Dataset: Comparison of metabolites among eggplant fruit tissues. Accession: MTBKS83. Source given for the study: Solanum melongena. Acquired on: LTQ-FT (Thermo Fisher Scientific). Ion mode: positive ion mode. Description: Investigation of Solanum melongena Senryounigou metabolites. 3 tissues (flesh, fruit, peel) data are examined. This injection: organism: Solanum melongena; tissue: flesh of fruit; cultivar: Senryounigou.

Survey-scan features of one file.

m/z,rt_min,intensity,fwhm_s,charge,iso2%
236.184,48.14,2.5e3,83,-,-
1124.784,48.14,1.5e3,53,-,-
872.606,48.14,1.4e3,92,-,-
117.589,48.14,9.8e2,17,-,-
569.818,48.14,7.8e2,34,-,-
810.898,48.14,7.6e2,20,-,-
1103.670,48.14,5.6e2,14,-,-
1123.736,48.18,2.9e3,256,1,-
378.016,48.18,2.0e3,35,-,-
569.828,48.18,8.3e2,221,-,-
379.031,48.18,7.3e2,86,-,-
1139.699,48.23,2.9e3,41,-,-
1123.593,48.23,2.4e3,46,1,23
376.019,48.23,2.1e3,77,-,-
704.522,48.23,1.0e3,50,-,-
611.286,48.23,9.6e2,39,-,-
1123.434,48.23,9.1e2,49,1,-
874.584,48.23,8.8e2,111,-,-
188.017,48.23,7.4e2,28,-,-
872.475,48.23,7.4e2,76,-,-
1118.853,48.23,6.6e2,34,-,-
1139.475,48.23,6.0e2,48,-,-
377.032,48.23,5.5e2,25,-,-
378.038,48.28,2.6e3,36,1,-
569.806,48.28,8.5e2,33,-,-
1141.617,48.28,7.6e2,94,-,-
1135.751,48.28,7.1e2,45,-,-
1118.598,48.28,6.2e2,20,-,-
810.395,48.28,5.8e2,28,-,-
1132.568,48.28,5.8e2,107,-,-
561.837,48.28,5.4e2,36,-,-
236.179,48.32,4.4e2,37,-,-
724.491,48.37,9.5e2,101,-,-
1133.658,48.37,7.0e2,45,-,-
378.015,48.42,1.7e3,14,-,-
551.352,48.42,1.4e3,20,-,-
871.553,48.47,2.1e3,182,-,-
382.029,48.47,9.8e2,23,-,-
871.498,48.47,8.7e2,136,-,-
1120.694,48.47,6.3e2,26,-,-
188.016,48.47,6.2e2,14,-,-
873.553,48.47,5.3e2,17,-,-
1123.784,48.52,1.2e3,29,-,-
1123.474,48.52,5.9e2,69,-,-
376.057,48.52,3.3e2,26,-,-
1124.599,48.56,1.4e3,20,-,-
1123.863,48.56,8.0e2,17,-,-
376.009,48.56,4.7e2,32,-,-
609.320,48.56,4.3e2,23,-,-
570.326,48.61,7.6e2,17,-,-
1119.631,48.61,4.2e2,26,-,-
378.015,48.66,1.6e3,12,-,-
391.302,48.66,4.7e2,17,-,-
1123.760,48.71,2.0e3,196,1,-
611.286,48.71,9.3e2,20,-,-
309.243,48.71,6.0e2,23,-,-
378.039,48.76,2.2e3,9,-,-
1118.777,48.76,1.7e3,110,-,-
189.015,48.76,5.1e2,20,-,-
561.836,48.76,4.7e2,26,-,-
1101.637,48.81,7.8e2,29,-,-
378.015,48.90,1.5e3,17,-,-
541.281,48.90,1.4e3,58,-,-
1125.595,48.90,8.4e2,46,-,-
117.589,48.90,7.6e2,61,-,-
1141.576,48.90,6.2e2,46,-,-
380.038,48.95,1.1e3,131,-,-
1134.712,48.95,6.5e2,15,-,-
1103.796,48.95,5.9e2,12,-,-
1133.568,48.95,4.4e2,23,-,-
810.327,49.05,5.6e2,108,-,-
304.641,49.10,9.7e2,199,-,-
1102.637,49.10,7.6e2,23,-,-
872.502,49.10,6.6e2,49,-,-
380.026,49.10,6.6e2,80,-,-
376.012,49.10,4.6e2,32,-,-
873.558,49.14,5.4e2,17,-,-
1118.599,49.14,4.9e2,32,-,-
1141.708,49.19,8.5e2,72,-,-
728.523,49.19,7.6e2,12,-,-
810.392,49.19,6.6e2,84,-,-
561.789,49.19,5.4e2,14,-,-
1101.869,49.19,3.8e2,23,-,-
1123.591,49.24,2.0e3,90,-,-
1124.784,49.24,1.3e3,46,-,-
1119.646,49.24,1.1e3,35,-,-
727.511,49.24,9.2e2,17,-,-
188.017,49.24,6.7e2,90,-,-
236.184,49.29,2.6e3,75,-,-
707.465,49.29,1.2e3,20,-,-
744.490,49.29,7.9e2,90,-,-
379.030,49.29,7.2e2,78,-,-
377.032,49.29,5.6e2,17,-,-
561.830,49.29,4.9e2,17,-,-
376.019,49.34,1.8e3,26,-,-
626.281,49.34,7.2e2,41,-,-
1494.691,49.39,1.1e3,29,-,-
236.179,49.39,7.2e2,185,-,-
778.564,49.39,6.1e2,23,-,-
280.264,49.43,1.8e3,14,-,-
